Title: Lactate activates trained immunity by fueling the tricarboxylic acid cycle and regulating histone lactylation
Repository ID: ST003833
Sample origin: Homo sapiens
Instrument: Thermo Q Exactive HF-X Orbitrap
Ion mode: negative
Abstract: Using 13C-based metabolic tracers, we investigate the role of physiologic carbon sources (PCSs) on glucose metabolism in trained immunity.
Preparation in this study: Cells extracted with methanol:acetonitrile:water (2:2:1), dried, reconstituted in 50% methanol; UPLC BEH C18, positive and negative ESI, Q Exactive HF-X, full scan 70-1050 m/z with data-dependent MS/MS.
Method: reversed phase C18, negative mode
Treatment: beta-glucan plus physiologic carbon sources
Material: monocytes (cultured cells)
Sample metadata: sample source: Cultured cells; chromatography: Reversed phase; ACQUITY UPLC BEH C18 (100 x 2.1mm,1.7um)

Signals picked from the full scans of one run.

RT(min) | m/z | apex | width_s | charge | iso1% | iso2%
2.50 | 187.942 | 3.0e4 | 35 | - | - | -
2.50 | 338.038 | 1.9e4 | 9 | - | - | -
2.50 | 181.037 | 7.9e3 | 5 | - | - | -
2.51 | 268.050 | 8.8e4 | 5 | 1 | 8 | 4
2.51 | 140.987 | 4.6e4 | 14 | - | - | -
2.51 | 196.073 | 2.6e4 | 6 | - | - | -
2.51 | 189.990 | 7.3e3 | 9 | - | - | -
2.52 | 145.015 | 8.2e3 | 30 | - | - | -
2.53 | 145.051 | 2.0e4 | 5 | - | - | -
2.53 | 291.942 | 2.0e4 | 11 | - | - | -
2.54 | 147.046 | 1.3e5 | 5 | 1 | 11 | -
2.54 | 134.048 | 5.2e4 | 5 | - | - | -
2.54 | 429.076 | 4.4e4 | 9 | 1 | 23 | -
2.54 | 289.945 | 3.1e4 | 10 | - | - | -
2.54 | 232.060 | 3.0e4 | 12 | 1 | 13 | -
2.54 | 294.030 | 2.6e4 | 10 | - | - | -
2.54 | 278.052 | 2.1e4 | 11 | - | - | -
2.54 | 172.099 | 2.0e4 | 11 | - | - | -
2.54 | 420.145 | 1.6e4 | 10 | - | - | -
2.54 | 115.004 | 1.1e4 | 18 | - | - | -
2.54 | 336.040 | 9.3e3 | 5 | - | - | -
2.54 | 219.015 | 8.7e3 | 6 | - | - | -
2.54 | 421.044 | 8.3e3 | 9 | - | - | -
2.55 | 419.047 | 2.6e4 | 9 | - | - | -
2.55 | 279.135 | 1.3e4 | 5 | - | - | -
2.55 | 351.133 | 9.9e3 | 9 | - | - | -
2.55 | 292.131 | 8.5e3 | 5 | - | - | -
2.56 | 191.020 | 2.9e4 | 18 | - | - | -
2.56 | 266.071 | 2.4e4 | 9 | - | - | -
2.56 | 156.067 | 2.4e4 | 12 | - | - | -
2.57 | 122.025 | 7.3e4 | 22 | - | - | -
2.57 | 218.997 | 1.1e4 | 6 | - | - | -
2.57 | 239.104 | 1.1e4 | 5 | - | - | -
2.57 | 189.031 | 8.2e3 | 9 | - | - | -
2.57 | 145.041 | 7.4e3 | 15 | - | - | -
2.60 | 309.065 | 1.2e4 | 5 | - | - | -
2.61 | 383.115 | 1.9e5 | 4 | 1 | 16 | 4
2.61 | 236.871 | 5.0e4 | 122 | - | - | -
2.61 | 408.084 | 1.9e4 | 3 | - | - | -
2.61 | 70.769 | 1.8e4 | 4 | - | - | -
2.61 | 284.066 | 1.7e4 | 4 | - | - | -
2.61 | 261.055 | 1.7e4 | 18 | - | - | -
2.61 | 387.043 | 1.3e4 | 5 | - | - | -
2.61 | 174.041 | 8.9e3 | 31 | - | - | -
2.61 | 483.040 | 7.4e3 | 3 | - | - | -
2.62 | 240.001 | 1.1e4 | 16 | - | - | -
2.62 | 536.131 | 1.0e4 | 4 | - | - | -
2.63 | 126.905 | 1.5e5 | 62 | - | - | -
2.63 | 231.045 | 1.3e4 | 6 | - | - | -
2.63 | 171.086 | 7.4e3 | 13 | - | - | -
2.64 | 126.093 | 1.1e4 | 12 | - | - | -
2.65 | 238.871 | 9.2e4 | 137 | - | - | -
2.65 | 237.872 | 8.4e4 | 134 | - | - | -
2.65 | 239.872 | 5.0e4 | 85 | - | - | -
2.67 | 240.871 | 1.4e5 | 35 | - | - | -
2.67 | 234.078 | 5.4e4 | 5 | 1 | 13 | -
2.67 | 221.094 | 2.1e4 | 9 | 1 | 19 | -
2.67 | 252.088 | 1.9e4 | 5 | - | - | -
2.67 | 145.051 | 1.9e4 | 2 | - | - | -
2.67 | 318.066 | 1.1e4 | 8 | - | - | -
2.67 | 399.055 | 8.9e3 | 3 | - | - | -
2.69 | 232.029 | 3.0e4 | 16 | - | - | -
2.69 | 238.084 | 1.2e4 | 6 | - | - | -
2.69 | 230.882 | 1.0e4 | 22 | - | - | -
2.70 | 187.098 | 1.5e5 | 6 | 1 | 9 | -
2.71 | 270.062 | 1.3e4 | 4 | - | - | -
2.71 | 208.961 | 1.1e4 | 21 | - | - | -
2.72 | 240.871 | 1.4e5 | 29 | - | - | -
2.72 | 170.083 | 9.7e4 | 12 | - | - | -
2.72 | 145.051 | 1.9e4 | 4 | - | - | -
2.72 | 171.067 | 1.5e4 | 91 | - | - | -
2.72 | 230.050 | 1.4e4 | 5 | - | - | -
2.72 | 196.895 | 7.9e3 | 21 | - | - | -
2.73 | 251.104 | 4.7e4 | 4 | 1 | 12 | -
2.73 | 210.027 | 2.0e4 | 9 | - | - | -
2.74 | 220.029 | 2.3e4 | 14 | - | - | -
2.74 | 291.066 | 1.0e4 | 7 | - | - | -
2.74 | 219.078 | 9.3e3 | 9 | - | - | -
2.75 | 233.013 | 2.5e4 | 11 | - | - | -
2.75 | 212.916 | 2.0e4 | 28 | - | - | -
2.75 | 208.029 | 9.4e3 | 10 | - | - | -
2.75 | 206.050 | 3.3e4 | 13 | - | - | -
2.75 | 180.034 | 2.0e4 | 9 | - | - | -
2.76 | 112.052 | 1.2e5 | 14 | - | - | -
2.76 | 289.050 | 2.2e4 | 4 | - | - | -
2.76 | 203.058 | 9.1e3 | 9 | - | - | -
2.77 | 110.976 | 3.1e4 | 18 | - | - | -
2.77 | 312.077 | 1.7e4 | 6 | - | - | -
2.79 | 231.081 | 8.0e3 | 4 | - | - | -
2.80 | 112.986 | 9.2e4 | 19 | - | - | -
2.80 | 262.039 | 1.7e4 | 11 | - | - | -
2.80 | 290.071 | 1.0e4 | 6 | - | - | -
2.81 | 125.036 | 2.3e4 | 13 | - | - | -
2.81 | 241.083 | 1.1e5 | 7 | 1 | 10 | -
2.81 | 277.060 | 1.1e5 | 6 | 1 | 10 | 34
2.81 | 287.089 | 6.3e4 | 5 | 1 | 11 | -
2.81 | 135.032 | 1.5e4 | 3 | - | - | -
2.81 | 102.957 | 1.2e4 | 20 | - | - | -
2.81 | 304.079 | 1.0e4 | 5 | - | - | -
2.81 | 264.055 | 1.0e4 | 12 | - | - | -
2.83 | 199.008 | 1.2e4 | 17 | - | - | -
2.84 | 216.034 | 1.9e4 | 11 | - | - | -
2.84 | 288.937 | 7.4e3 | 27 | - | - | -
2.85 | 220.065 | 6.4e4 | 9 | - | - | -
2.85 | 188.093 | 5.5e4 | 8 | - | - | -
2.85 | 145.051 | 2.0e4 | 4 | - | - | -
2.85 | 445.059 | 1.1e4 | 4 | - | - | -
2.85 | 302.071 | 7.5e3 | 7 | - | - | -
2.85 | 234.045 | 1.2e5 | 13 | 1 | 10 | 3
2.85 | 202.055 | 1.0e5 | 10 | - | - | -
2.87 | 390.135 | 2.2e4 | 11 | - | - | -
2.87 | 174.988 | 7.9e4 | 2 | - | - | -
2.87 | 158.083 | 5.5e4 | 9 | 1 | 7 | -
2.87 | 93.035 | 3.4e4 | 2 | - | - | -
2.87 | 145.051 | 2.2e4 | 7 | - | - | -
2.87 | 235.109 | 1.4e4 | 8 | - | - | -
2.89 | 208.065 | 7.7e3 | 8 | - | - | -
2.90 | 224.060 | 2.1e4 | 8 | - | - | -
2.90 | 328.046 | 9.9e3 | 7 | - | - | -
2.91 | 206.086 | 1.8e5 | 7 | 1 | 7 | 4
2.91 | 112.052 | 1.4e5 | 8 | - | - | -
2.91 | 93.035 | 5.3e4 | 6 | 1 | 6 | -
2.91 | 296.101 | 3.2e4 | 4 | 1 | 10 | -
2.91 | 173.992 | 1.9e4 | 6 | - | - | -
2.91 | 134.062 | 1.3e4 | 7 | - | - | -
2.91 | 418.130 | 1.1e4 | 9 | - | - | -
2.91 | 275.035 | 8.7e3 | 13 | - | - | -
2.91 | 296.082 | 8.5e3 | 12 | - | - | -
2.91 | 170.834 | 7.9e3 | 18 | - | - | -
2.91 | 293.124 | 7.8e3 | 16 | - | - | -
2.92 | 182.046 | 5.4e4 | 2 | - | - | -
2.92 | 129.056 | 2.4e4 | 8 | - | - | -
2.92 | 258.045 | 2.1e4 | 12 | - | - | -
2.93 | 173.995 | 1.7e5 | 3 | - | - | -
2.93 | 172.958 | 1.4e5 | 46 | - | - | -
2.93 | 112.986 | 9.3e4 | 8 | - | - | -
2.93 | 292.087 | 3.2e4 | 14 | 1 | 17 | -
2.93 | 265.095 | 1.8e4 | 15 | - | - | -
2.93 | 172.987 | 1.8e4 | 7 | - | - | -
2.93 | 326.125 | 1.2e4 | 8 | - | - | -
2.93 | 208.065 | 1.1e4 | 6 | - | - | -
2.93 | 341.939 | 1.1e4 | 8 | - | - | -
2.93 | 205.018 | 8.8e3 | 6 | - | - | -
2.93 | 375.984 | 8.5e3 | 7 | - | - | -
2.93 | 292.167 | 8.5e3 | 6 | - | - | -
2.95 | 245.061 | 5.0e4 | 12 | - | - | -
2.96 | 292.120 | 4.0e4 | 10 | - | - | -
2.96 | 137.025 | 4.0e4 | 7 | - | - | -
2.96 | 138.057 | 2.3e4 | 8 | - | - | -
2.96 | 179.055 | 2.1e4 | 7 | - | - | -
2.97 | 296.114 | 3.2e4 | 10 | 1 | 22 | -
2.97 | 217.018 | 1.9e4 | 10 | - | - | -
2.99 | 326.945 | 9.2e4 | 6 | 1 | 10 | 10
2.99 | 210.089 | 4.0e4 | 10 | 1 | 9 | -
2.99 | 178.018 | 1.7e4 | 44 | - | - | -
2.99 | 236.093 | 1.1e4 | 8 | - | - | -
2.99 | 266.090 | 1.1e4 | 10 | - | - | -
2.99 | 387.943 | 9.7e3 | 7 | - | - | -
2.99 | 180.067 | 9.5e3 | 8 | - | - | -
2.99 | 571.132 | 7.4e3 | 4 | - | - | -
2.99 | 312.096 | 9.2e4 | 8 | 1 | 12 | -
2.99 | 134.048 | 7.4e4 | 29 | - | - | -
2.99 | 302.067 | 4.7e4 | 4 | - | - | -
2.99 | 286.974 | 3.0e4 | 6 | 1 | 12 | 65
2.99 | 304.064 | 1.8e4 | 4 | - | - | -
2.99 | 251.079 | 1.0e4 | 4 | - | - | -
2.99 | 343.936 | 8.6e3 | 7 | - | - | -
3.01 | 182.046 | 1.6e5 | 7 | 1 | 10 | -
3.01 | 110.976 | 2.8e4 | 15 | - | - | -
3.01 | 203.018 | 1.2e4 | 7 | - | - | -
3.01 | 525.975 | 8.1e3 | 4 | - | - | -
3.01 | 527.972 | 7.7e3 | 5 | - | - | -
3.01 | 385.946 | 7.4e3 | 7 | - | - | -
3.02 | 281.108 | 2.7e4 | 18 | 1 | 16 | -
3.02 | 264.101 | 9.8e3 | 17 | - | - | -
3.02 | 190.051 | 7.7e3 | 7 | - | - | -
3.05 | 165.056 | 2.6e4 | 7 | - | - | -
3.05 | 164.036 | 2.4e4 | 7 | - | - | -
3.05 | 221.094 | 1.9e4 | 6 | - | - | -
3.05 | 265.120 | 1.2e4 | 7 | - | - | -
3.05 | 259.130 | 8.9e3 | 4 | - | - | -
3.05 | 151.027 | 1.6e5 | 14 | 1 | 5 | -
3.05 | 208.114 | 1.5e5 | 5 | 1 | 12 | -
3.05 | 122.025 | 7.0e4 | 16 | - | - | -
3.07 | 112.052 | 1.4e5 | 7 | - | - | -
3.07 | 263.098 | 6.7e4 | 18 | - | - | -
3.07 | 88.041 | 5.3e4 | 30 | - | - | -
3.07 | 101.025 | 4.8e4 | 44 | - | - | -
3.07 | 96.970 | 4.5e4 | 25 | - | - | -
3.07 | 255.045 | 2.7e4 | 8 | - | - | -
3.07 | 147.030 | 1.0e4 | 100 | - | - | -
3.07 | 205.090 | 9.9e3 | 5 | - | - | -
3.07 | 235.954 | 9.0e3 | 7 | - | - | -
3.07 | 207.108 | 8.7e3 | 6 | - | - | -
3.08 | 213.006 | 1.3e5 | 7 | 1 | 8 | -
3.08 | 231.045 | 7.3e4 | 9 | 1 | 10 | -
3.08 | 211.997 | 1.2e4 | 6 | - | - | -
3.08 | 316.152 | 1.1e4 | 5 | - | - | -
3.08 | 417.001 | 9.9e3 | 7 | - | - | -
3.08 | 233.087 | 9.3e3 | 15 | - | - | -
